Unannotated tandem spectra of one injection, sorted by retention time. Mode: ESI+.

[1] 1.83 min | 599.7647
102.0537 [4]
129.1003 [3]
130.0504 [4]
136.0733 [100]
137.0766 [10]
173.0521 [6]
175.0701 [11]
185.0556 [4]
203.0622 [4]
223.1087 [4]
234.1431 [15]
235.1426 [8]
302.1030 [9]
320.1209 [4]
344.1920 [6]
345.1742 [7]
348.1176 [13]
362.1996 [9]
366.1284 [12]
373.1337 [9]
433.2427 [8]
562.2781 [4]

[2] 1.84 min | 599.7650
136.0736 [100]
137.0754 [12]
173.0531 [6]
175.0719 [8]
203.0647 [8]
234.1433 [6]
235.1430 [12]
263.1404 [4]
272.1237 [4]
302.0950 [11]
338.1276 [6]
344.1964 [5]
345.1757 [12]
346.1797 [4]
348.1184 [12]
349.1201 [6]
362.2060 [5]
366.1246 [7]
373.1322 [7]
433.2487 [4]
498.7308 [4]
562.2862 [5]

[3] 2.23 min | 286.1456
84.0799 [9]
91.0529 [5]
103.0526 [9]
119.0472 [3]
120.0788 [100]
121.0829 [10]
129.1006 [7]
130.0842 [17]
136.0736 [71]
137.0767 [5]
147.1095 [8]
177.1004 [7]
193.0957 [15]

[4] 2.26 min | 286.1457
72.0819 [4]
84.0798 [11]
86.0970 [6]
91.0529 [4]
103.0535 [5]
110.0707 [5]
119.0464 [4]
120.0788 [100]
121.0838 [10]
129.0997 [14]
130.0844 [10]
130.9997 [3]
136.0733 [65]
137.0745 [6]
147.1095 [8]
177.1002 [7]
193.0943 [11]

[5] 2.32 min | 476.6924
102.0530 [4]
110.0692 [2]
116.0691 [4]
119.0490 [4]
136.0737 [100]
137.0759 [9]
165.0525 [3]
173.0895 [12]
182.0798 [11]
183.1109 [4]
201.0862 [3]
202.0827 [3]
229.1512 [2]
247.1058 [8]
265.1169 [16]
266.1204 [3]
279.1339 [3]
293.1110 [16]
294.1132 [3]
420.1478 [5]
420.6581 [2]
476.6956 [3]

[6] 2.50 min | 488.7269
120.0789 [100]
121.0823 [9]
129.0653 [6]
140.0805 [4]
158.0903 [3]
173.0539 [5]
175.1171 [12]
177.1003 [16]
191.1160 [8]
205.0936 [6]
219.1088 [3]
230.1478 [3]
255.1430 [32]
256.1461 [6]
272.1698 [10]
276.1327 [9]
288.0808 [12]
343.2078 [23]
344.2089 [5]
359.1182 [6]
458.2337 [14]
459.2380 [4]

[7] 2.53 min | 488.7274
70.0656 [4]
120.0789 [100]
121.0823 [11]
129.0646 [7]
140.0799 [4]
158.0903 [5]
173.0536 [5]
175.1163 [12]
177.1003 [14]
191.1167 [4]
205.0955 [4]
255.1438 [33]
256.1456 [5]
272.1704 [10]
276.1325 [6]
288.0811 [10]
326.1801 [4]
343.2076 [23]
344.2105 [5]
359.1175 [6]
458.2341 [13]
459.2413 [3]

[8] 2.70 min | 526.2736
86.0960 [11]
110.0686 [10]
120.0789 [11]
128.1050 [8]
129.0997 [11]
132.1000 [5]
136.0730 [36]
147.1090 [5]
173.1261 [100]
174.1268 [8]
201.1217 [21]
226.1193 [6]
229.1560 [7]
235.1379 [6]
237.1249 [6]
244.1629 [36]
245.0742 [16]
265.1158 [8]
328.1103 [16]
346.1205 [21]
491.1788 [9]
509.1932 [8]

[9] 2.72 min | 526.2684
101.0696 [6]
128.1047 [10]
129.1006 [8]
136.0738 [16]
147.1109 [10]
173.1262 [100]
174.1296 [10]
201.1211 [9]
217.0795 [13]
226.1530 [6]
237.1213 [8]
244.1634 [50]
245.0745 [28]
245.1661 [6]
265.1161 [5]
328.1122 [29]
329.1154 [5]
343.2319 [5]
346.1230 [27]
347.1245 [4]
491.1754 [11]
509.1870 [7]

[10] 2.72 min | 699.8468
70.0640 [4]
84.0797 [4]
110.0691 [4]
129.1004 [24]
161.0891 [5]
189.0849 [3]
229.1521 [100]
230.1112 [5]
230.1549 [12]
253.0916 [5]
300.1167 [4]
318.1277 [3]
357.2500 [5]
511.2260 [3]
540.2440 [3]
612.2742 [3]
634.3009 [3]
634.7942 [3]
640.2684 [3]
668.3345 [3]
691.3384 [3]
699.8457 [40]

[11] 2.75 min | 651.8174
169.0948 [39]
175.1168 [28]
186.1223 [37]
197.0906 [38]
202.0804 [45]
203.0642 [30]
214.1159 [100]
215.1162 [19]
232.1374 [31]
244.0906 [23]
301.1493 [22]
315.1289 [21]
317.1071 [25]
332.1066 [35]
399.1457 [33]
416.1787 [20]
416.2613 [31]
446.1515 [33]
545.2183 [32]
602.3256 [39]
643.3127 [19]
651.8159 [21]

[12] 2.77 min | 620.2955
120.0790 [100]
121.0827 [10]
147.1108 [10]
217.0950 [12]
235.1057 [27]
260.1941 [12]
263.1006 [18]
289.9391 [6]
331.9506 [9]
351.9559 [8]
378.1295 [10]
393.9693 [20]
413.9754 [10]
415.9700 [15]
446.2947 [7]
455.9851 [20]
457.9830 [6]
475.9911 [18]
477.9885 [37]
540.0046 [95]
541.0072 [9]
558.0140 [34]

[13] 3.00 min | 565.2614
72.0806 [16]
120.0791 [63]
136.0742 [22]
158.0895 [8]
171.1466 [100]
172.1497 [10]
175.1167 [45]
199.1414 [26]
217.0846 [6]
219.1466 [9]
231.0590 [8]
235.1047 [11]
237.1208 [9]
263.1009 [12]
273.1174 [13]
314.0978 [6]
332.1080 [7]
378.1282 [11]
436.1803 [7]
453.2102 [8]
554.2568 [32]
555.2568 [8]

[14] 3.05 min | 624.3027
455.9866 [2]
475.9928 [2]
477.9886 [4]
540.0056 [11]
558.0150 [4]
622.0287 [100]

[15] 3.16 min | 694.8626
110.0696 [7]
120.0799 [9]
171.1111 [10]
183.0748 [15]
200.1009 [100]
201.1156 [16]
204.1326 [14]
215.1366 [11]
229.1147 [12]
235.1025 [7]
299.1696 [43]
327.1248 [13]
330.1696 [10]
331.1287 [7]
351.2025 [15]
370.2068 [20]
410.1630 [13]
428.1762 [12]
498.2665 [8]
513.2647 [12]
523.2481 [7]
537.3181 [24]

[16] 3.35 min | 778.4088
155.0789 [42]
172.1058 [72]
173.1261 [45]
182.0913 [26]
200.1010 [90]
266.1116 [19]
272.1243 [20]
283.1371 [70]
284.1231 [43]
301.1486 [59]
337.1849 [34]
355.1948 [26]
373.1734 [19]
382.2087 [36]
383.1919 [26]
399.2596 [31]
555.3607 [19]
769.4019 [89]
769.9014 [70]
770.4073 [32]
771.4360 [22]
778.4065 [100]

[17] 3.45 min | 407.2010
103.0524 [5]
104.0513 [5]
120.0788 [100]
121.0819 [8]
127.0844 [4]
129.1006 [6]
130.0845 [5]
136.0742 [3]
143.0798 [7]
147.1104 [11]
155.0794 [18]
159.0893 [2]
162.0881 [3]
177.1002 [5]
191.0833 [3]
207.1114 [7]
235.1052 [2]
286.1194 [3]
294.1802 [8]
302.1509 [4]
351.2015 [9]
352.2031 [2]

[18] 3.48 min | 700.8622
70.0645 [4]
86.0955 [4]
136.0733 [16]
157.0949 [4]
183.1472 [15]
185.0901 [4]
211.1424 [9]
229.1526 [100]
230.1563 [13]
243.1074 [4]
249.1580 [19]
250.1606 [3]
277.1523 [11]
282.1806 [9]
316.1846 [12]
341.1672 [5]
349.6817 [2]
374.2050 [5]
396.2237 [5]
448.7152 [3]
567.2914 [3]
681.3322 [3]

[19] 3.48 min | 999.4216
159.0892 [58]
201.0849 [28]
234.1418 [42]
254.1117 [33]
272.1227 [38]
274.1020 [90]
275.1045 [13]
369.1366 [15]
387.1501 [100]
388.1508 [18]
420.2240 [35]
545.2316 [18]
573.2289 [44]
574.2312 [12]
630.2509 [66]
631.2542 [24]
760.3605 [15]
793.3121 [17]
806.3496 [14]
817.3846 [30]
931.4279 [16]
990.4173 [14]

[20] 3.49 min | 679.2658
120.0790 [38]
136.0733 [100]
137.0758 [10]
159.0893 [13]
166.0838 [21]
175.0692 [11]
203.0645 [17]
215.1362 [6]
235.1042 [11]
253.1162 [18]
263.1009 [17]
283.1419 [74]
284.1449 [12]
311.1378 [28]
350.1322 [20]
351.1377 [5]
368.1431 [8]
426.1643 [28]
427.1674 [8]
497.2041 [6]
513.1971 [11]
679.2692 [5]

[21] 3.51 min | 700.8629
70.0650 [4]
86.0951 [7]
129.1005 [3]
136.0734 [14]
157.0980 [3]
183.1462 [15]
185.0901 [4]
211.1411 [8]
215.1378 [7]
227.1002 [3]
229.1526 [100]
230.1552 [15]
243.1091 [3]
249.1569 [17]
250.1600 [4]
277.1535 [15]
282.1787 [9]
316.1848 [10]
341.1667 [4]
355.1583 [3]
374.2088 [6]
448.7134 [4]

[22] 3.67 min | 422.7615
72.0797 [9]
86.0938 [68]
104.0504 [12]
120.0750 [9]
129.0979 [39]
130.0822 [17]
147.1078 [37]
157.0918 [10]
157.1284 [100]
158.1324 [9]
169.1267 [18]
171.1068 [21]
180.0974 [27]
185.1245 [13]
199.1756 [7]
217.1318 [22]
270.1740 [39]
271.1787 [10]
278.1479 [32]
284.1870 [7]
383.2557 [7]
391.2284 [13]

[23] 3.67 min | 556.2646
84.0419 [17]
86.0944 [62]
102.0515 [27]
120.0766 [100]
132.0959 [21]
136.0715 [56]
143.1144 [30]
171.1093 [27]
171.1438 [14]
173.1221 [40]
177.0975 [19]
186.0835 [14]
201.1183 [54]
203.1332 [14]
215.1348 [27]
229.1105 [34]
229.1494 [15]
243.1015 [14]
243.1274 [17]
300.1495 [27]
365.1728 [21]
407.1484 [17]

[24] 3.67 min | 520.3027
86.0936 [41]
101.0686 [11]
120.0767 [99]
121.0798 [10]
129.0627 [16]
132.0976 [24]
171.1072 [19]
173.1257 [16]
175.1107 [9]
197.1212 [12]
201.1189 [12]
203.1321 [10]
229.1496 [9]
233.1588 [100]
234.1615 [21]
242.1440 [17]
260.1514 [14]
261.1520 [39]
270.1386 [11]
318.1742 [49]
319.1752 [10]
487.2876 [16]

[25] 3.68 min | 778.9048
86.0938 [27]
173.1231 [24]
201.1172 [36]
203.0622 [29]
270.1357 [20]
288.1469 [24]
298.1322 [39]
300.1468 [36]
316.1427 [30]
367.1543 [15]
369.1690 [22]
385.1641 [100]
386.1662 [19]
403.1732 [46]
477.7622 [19]
487.2899 [23]
498.2461 [37]
521.2797 [16]
571.2991 [82]
573.3044 [14]
585.2765 [14]
603.2837 [16]

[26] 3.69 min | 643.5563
72.0779 [20]
86.0931 [26]
110.0660 [52]
120.0748 [31]
129.0967 [22]
130.0804 [23]
147.1060 [38]
185.1567 [14]
186.1161 [21]
197.1199 [28]
214.1106 [29]
215.1297 [100]
243.0998 [19]
243.1223 [25]
243.1609 [29]
249.1147 [14]
260.1867 [35]
376.1718 [14]
425.7060 [20]
439.7033 [24]
446.2825 [25]
551.7568 [16]

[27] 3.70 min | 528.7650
86.0928 [9]
127.0801 [15]
132.0955 [19]
141.0959 [17]
155.0746 [31]
169.0891 [15]
173.1195 [10]
186.1159 [65]
187.1178 [7]
201.1153 [7]
214.1092 [9]
219.1237 [19]
229.1122 [7]
229.1441 [10]
256.1167 [9]
284.1133 [100]
285.1161 [12]
369.2018 [24]
370.2034 [7]
397.1942 [29]
398.1969 [9]
496.2619 [9]

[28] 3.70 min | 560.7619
86.0925 [20]
120.0747 [21]
132.0959 [16]
136.0694 [31]
178.0803 [8]
183.1048 [8]
185.0838 [8]
185.1558 [8]
186.0784 [10]
187.0973 [8]
201.1163 [11]
213.0782 [21]
223.0988 [100]
224.0987 [16]
231.1616 [13]
251.0926 [39]
252.0977 [9]
270.0984 [18]
287.1238 [33]
380.1334 [34]
398.1523 [27]
493.2072 [9]

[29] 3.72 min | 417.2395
127.0820 [8]
130.0603 [29]
132.0759 [20]
142.0603 [4]
144.0758 [15]
145.0719 [6]
159.0862 [100]
160.0892 [11]
170.0544 [35]
171.0586 [4]
184.1060 [5]
186.1215 [25]
187.0805 [33]
187.1222 [4]
196.1069 [6]
213.1322 [24]
214.1358 [4]
231.1633 [4]
241.1263 [26]
242.1291 [4]
258.1527 [37]
259.1557 [5]

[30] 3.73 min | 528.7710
86.0941 [16]
102.0506 [9]
120.0766 [12]
127.0818 [18]
132.0976 [20]
141.0974 [20]
155.0761 [35]
169.0901 [15]
173.1246 [11]
177.0976 [8]
186.1175 [67]
201.1167 [10]
219.1279 [21]
229.1105 [9]
256.1200 [15]
284.1165 [100]
285.1169 [15]
369.2050 [27]
370.2060 [8]
397.1990 [40]
398.1997 [11]
496.2640 [15]

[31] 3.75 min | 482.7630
86.0944 [27]
120.0788 [100]
121.0814 [7]
130.0614 [6]
136.0716 [7]
143.1145 [6]
158.0926 [7]
159.0887 [11]
177.1012 [6]
185.1626 [18]
213.1523 [15]
229.1142 [8]
233.1612 [22]
234.1632 [6]
255.1410 [28]
261.1579 [10]
272.1683 [13]
286.1310 [6]
301.1847 [28]
476.2609 [25]
477.2631 [9]
480.2600 [6]

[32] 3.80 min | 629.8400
86.0948 [40]
104.0516 [57]
120.0785 [21]
129.1001 [16]
147.1084 [16]
173.1272 [40]
183.1102 [16]
185.0891 [18]
185.1282 [16]
201.1211 [100]
213.0844 [47]
229.1164 [28]
229.1526 [37]
263.1346 [16]
314.1496 [19]
326.1644 [17]
374.2388 [18]
441.1980 [47]
464.2611 [51]
464.7640 [30]
487.3239 [21]
534.2188 [48]

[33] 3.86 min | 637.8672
86.0957 [20]
136.0739 [19]
159.0903 [6]
171.1473 [14]
175.1173 [13]
185.1625 [6]
199.1419 [10]
199.1786 [77]
200.1817 [10]
213.1581 [10]
227.1736 [100]
228.1762 [14]
256.1427 [9]
263.1376 [6]
284.1377 [11]
326.2430 [34]
327.2458 [8]
344.1816 [13]
387.1975 [7]
404.2258 [7]
425.3121 [7]
590.3064 [8]

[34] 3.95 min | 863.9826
86.0955 [4]
169.1308 [9]
187.1057 [100]
188.1089 [8]
197.1268 [6]
227.1005 [5]
310.2103 [4]
383.2282 [16]
384.2300 [4]
445.2283 [4]
496.3125 [5]
501.2394 [4]
509.7508 [14]
510.2498 [6]
559.2853 [19]
559.7849 [11]
615.8267 [10]
616.3312 [6]
672.3674 [7]
672.8719 [7]
792.4019 [13]
793.4010 [5]

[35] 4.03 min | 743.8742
70.0658 [8]
86.0976 [6]
120.0807 [16]
136.0726 [8]
159.0847 [6]
197.1253 [5]
199.1775 [9]
201.1186 [14]
211.1426 [6]
228.1344 [6]
229.1177 [6]
229.1530 [100]
230.1548 [10]
244.0871 [7]
263.1374 [5]
294.1721 [6]
522.3244 [6]
554.2432 [16]
554.7416 [5]
555.2513 [7]
573.2448 [5]

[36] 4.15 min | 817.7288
110.0696 [11]
130.0635 [9]
136.0737 [27]
159.0894 [35]
173.1263 [100]
174.1296 [9]
201.1213 [45]
237.1202 [22]
251.1008 [23]
265.1158 [8]
279.0954 [7]
288.1338 [8]
316.1486 [92]
317.1514 [15]
322.1542 [7]
350.1478 [8]
451.2158 [15]
479.2105 [13]
572.2674 [7]
665.2916 [7]
761.3876 [10]
761.8900 [9]

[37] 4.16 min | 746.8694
70.0650 [3]
86.0954 [8]
141.0992 [2]
169.0942 [3]
185.0890 [2]
203.1005 [100]
204.1043 [11]
217.1321 [2]
236.1018 [3]
245.1235 [2]
254.1107 [2]
316.1824 [5]
346.1726 [4]
417.2117 [3]
478.1932 [3]
514.7272 [3]
523.7323 [3]
531.2576 [4]
580.2737 [2]
678.3231 [3]
722.3146 [5]
723.3149 [3]

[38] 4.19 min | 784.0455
86.0943 [9]
110.0692 [13]
120.0785 [8]
130.0621 [11]
136.0738 [30]
159.0899 [46]
173.1261 [100]
174.1292 [12]
191.0790 [10]
201.1221 [53]
237.1204 [28]
251.1004 [22]
265.1166 [18]
316.1478 [85]
317.1518 [13]
451.2172 [14]
471.2217 [11]
479.2112 [10]
665.2926 [10]
710.8614 [10]
778.4066 [34]
779.4123 [19]

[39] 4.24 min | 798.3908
70.0645 [3]
86.0962 [7]
120.0782 [8]
130.0626 [6]
136.0739 [27]
155.0793 [4]
159.0894 [6]
173.0902 [100]
173.1258 [30]
174.0941 [12]
201.1206 [25]
202.1252 [3]
269.1230 [9]
314.2054 [4]
336.1508 [9]
362.0966 [5]
373.2079 [5]
382.2059 [5]
451.2287 [3]
497.2337 [12]
498.2362 [4]
660.2962 [5]

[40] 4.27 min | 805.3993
120.0789 [100]
121.0822 [8]
175.1158 [10]
187.1054 [81]
188.1075 [8]
215.1005 [90]
216.1035 [8]
233.1631 [23]
261.1566 [15]
262.1523 [9]
288.1294 [7]
317.1490 [9]
362.1696 [81]
363.1719 [15]
419.2266 [8]
425.2133 [19]
475.2509 [10]
554.2575 [15]
698.3499 [9]
698.8520 [7]
717.3206 [27]
718.3254 [11]

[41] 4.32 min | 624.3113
393.9683 [2]
455.9871 [2]
475.9920 [3]
477.9882 [4]
540.0052 [11]
558.0157 [4]
622.0291 [100]

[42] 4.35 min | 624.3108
393.9692 [2]
475.9919 [2]
477.9882 [5]
540.0052 [11]
558.0153 [4]
622.0289 [100]

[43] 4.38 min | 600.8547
86.0950 [28]
141.0636 [21]
143.1158 [29]
147.1112 [24]
157.1312 [17]
159.0744 [26]
171.1113 [30]
187.0694 [63]
242.1482 [23]
244.0913 [100]
270.1798 [47]
278.1512 [41]
284.1956 [17]
286.1384 [21]
311.1693 [43]
329.1798 [32]
355.2315 [29]
357.1760 [34]
383.2635 [19]
391.2372 [35]
454.3022 [16]
547.3270 [32]

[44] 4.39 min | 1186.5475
201.1211 [21]
347.1677 [20]
362.1006 [23]
389.2208 [12]
407.2298 [18]
544.2059 [15]
562.2189 [31]
681.2883 [14]
691.2761 [16]
708.2656 [15]
709.2841 [40]
710.2875 [12]
762.3107 [29]
780.3244 [38]
781.3296 [16]
797.3475 [14]
890.3688 [15]
908.3847 [49]
909.3853 [26]
1055.4514 [36]
1056.4540 [21]
1186.5446 [100]

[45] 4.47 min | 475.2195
120.0787 [100]
265.1292 [19]
266.1194 [11]
316.1508 [36]
322.1398 [17]
338.1579 [19]
338.6583 [11]
339.1574 [12]
345.1446 [27]
352.1580 [13]
361.1154 [14]
361.1647 [39]
361.6646 [20]
395.6751 [16]
396.1794 [13]
417.7072 [31]
418.2083 [17]
418.6752 [69]
419.1783 [13]
419.6831 [13]
433.2083 [20]
475.2192 [47]

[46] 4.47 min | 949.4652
136.0719 [26]
159.0903 [15]
173.1261 [46]
201.1230 [32]
229.1536 [19]
316.1481 [100]
317.1562 [13]
326.2057 [75]
327.2111 [18]
350.1478 [12]
434.1896 [11]
451.2173 [24]
463.2728 [13]
479.2076 [26]
564.3144 [12]
637.2921 [13]
665.2919 [18]
677.3931 [14]
766.3457 [15]
821.4491 [33]
822.4625 [13]
905.4045 [12]

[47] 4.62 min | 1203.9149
216.0956 [100]
217.0975 [13]
272.1216 [14]
363.1647 [25]
367.1978 [18]
377.1457 [14]
385.2065 [35]
461.1665 [15]
478.1916 [87]
479.1945 [25]
498.2914 [29]
500.2350 [30]
613.3195 [16]
844.3847 [13]
862.3995 [23]
863.3951 [14]
879.4591 [37]
958.4551 [17]
975.4818 [35]
976.4879 [21]
1200.5701 [15]
1203.9159 [61]

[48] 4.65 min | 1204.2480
216.0956 [100]
254.1131 [19]
272.1227 [22]
363.1658 [30]
377.1430 [18]
385.2081 [43]
461.1646 [34]
470.2956 [18]
478.1919 [75]
479.1969 [29]
482.2250 [16]
498.2908 [30]
500.2357 [31]
613.3198 [23]
862.3898 [34]
879.4567 [35]
908.3819 [26]
975.4794 [36]
1055.4501 [17]
1200.5648 [17]
1201.5675 [20]
1204.2471 [42]

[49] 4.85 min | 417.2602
417.2601 [100]

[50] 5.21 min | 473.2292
121.0974 [6]
145.1007 [10]
147.1112 [6]
245.1504 [10]
270.1434 [6]
287.2005 [5]
355.2608 [100]
356.2659 [31]
357.2651 [10]
373.2749 [5]
417.2359 [6]
429.2265 [15]
430.2257 [5]
431.2765 [35]
432.2816 [10]
435.2446 [6]
447.2421 [47]
448.2447 [5]
449.2759 [5]
465.2505 [95]
466.2511 [29]

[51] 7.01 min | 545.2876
88.0389 [4]
120.9651 [10]
155.0129 [5]
194.9983 [11]
207.9925 [25]
228.9779 [4]
308.9441 [4]
341.3029 [77]
342.3085 [18]
364.9663 [5]
381.3001 [4]
443.2512 [22]
444.2515 [4]
459.2212 [4]
461.2635 [100]
462.2665 [17]
477.2273 [31]
478.2332 [13]
479.2340 [5]
495.2356 [12]
534.2518 [6]
535.2574 [4]

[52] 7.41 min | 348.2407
81.0706 [3]
93.0680 [3]
95.0845 [4]
109.0997 [3]
112.0270 [10]
121.0319 [4]
121.0969 [4]
130.9992 [19]
135.1161 [2]
149.0106 [22]
167.0203 [9]
193.1139 [3]
219.2091 [2]
223.0469 [21]
230.1328 [5]
237.2200 [4]
293.1758 [24]
294.1769 [4]
311.1878 [100]
312.1924 [18]
329.1977 [62]
330.2025 [10]

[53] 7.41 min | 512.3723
112.0265 [15]
130.9996 [10]
135.1136 [6]
149.0103 [14]
167.0208 [5]
193.1141 [13]
223.0459 [17]
230.1333 [50]
237.2179 [6]
293.1750 [17]
311.1872 [62]
311.2569 [6]
312.1918 [16]
329.1984 [43]
330.2008 [8]
341.3054 [14]
342.3056 [5]
348.2404 [100]
348.7420 [48]
349.2458 [12]
367.2136 [9]
385.2258 [11]

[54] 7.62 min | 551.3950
95.0844 [3]
109.0995 [3]
123.1155 [3]
130.9993 [12]
149.0100 [17]
167.0202 [8]
197.1179 [29]
206.1230 [26]
223.0456 [3]
243.1413 [13]
263.2343 [8]
319.1931 [14]
320.1957 [4]
337.2033 [60]
337.2739 [6]
338.2061 [12]
355.2135 [8]
374.2566 [100]
374.7584 [56]
375.2607 [15]
376.2545 [3]
393.2294 [7]

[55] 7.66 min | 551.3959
95.0842 [4]
123.1147 [4]
130.9994 [22]
149.0096 [21]
167.0207 [8]
197.1175 [36]
206.1225 [32]
243.1409 [17]
263.2348 [8]
319.1927 [18]
320.1980 [4]
337.2026 [74]
337.2730 [7]
338.2070 [13]
355.2155 [9]
369.3340 [15]
374.2570 [100]
374.7585 [51]
375.2598 [13]
375.7600 [4]
376.2516 [4]
393.2299 [9]

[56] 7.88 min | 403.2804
120.0794 [7]
293.1720 [6]
298.2499 [5]
311.1865 [16]
312.1891 [7]
313.2256 [5]
329.1978 [13]
331.2251 [6]
403.2821 [100]

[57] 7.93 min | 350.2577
95.0854 [6]
98.9737 [3]
109.1007 [4]
112.0262 [20]
130.9998 [27]
149.0105 [27]
167.0208 [16]
219.0602 [4]
223.0467 [22]
239.2352 [5]
295.1916 [19]
296.1998 [6]
313.2027 [50]
313.2711 [6]
314.2053 [11]
317.1980 [5]
331.2151 [100]
332.2173 [19]

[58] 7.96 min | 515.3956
95.0851 [7]
112.0272 [32]
121.0329 [10]
130.9992 [14]
149.0096 [19]
223.0466 [32]
231.1414 [77]
240.1485 [19]
295.1939 [11]
307.1109 [6]
313.2018 [26]
313.2716 [18]
331.2136 [73]
332.2166 [8]
349.2230 [6]
350.2569 [100]
350.7594 [53]
351.2585 [13]
352.2509 [6]
387.2411 [35]
388.2395 [10]
405.2506 [20]

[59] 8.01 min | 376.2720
93.0215 [6]
93.0684 [6]
95.0834 [9]
97.0972 [6]
112.0261 [57]
121.0309 [19]
121.1009 [7]
130.9988 [41]
135.1146 [7]
139.1105 [5]
149.0097 [38]
167.0196 [22]
223.0442 [30]
244.1494 [15]
265.2467 [7]
321.2071 [23]
322.2089 [6]
339.2177 [100]
339.2882 [5]
340.2238 [24]
357.2304 [36]
358.2392 [6]

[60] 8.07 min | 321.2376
125.0954 [16]
146.9962 [20]
147.1153 [22]
165.1299 [19]
257.1062 [21]
319.1916 [100]

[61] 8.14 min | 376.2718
112.0282 [11]
121.1007 [7]
130.9999 [21]
149.0098 [33]
167.0224 [9]
223.0448 [14]
265.2519 [5]
321.2091 [21]
339.2194 [100]
340.2215 [20]
357.2311 [33]
358.2349 [8]

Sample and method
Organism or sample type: Mus musculus
MS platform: impact
Run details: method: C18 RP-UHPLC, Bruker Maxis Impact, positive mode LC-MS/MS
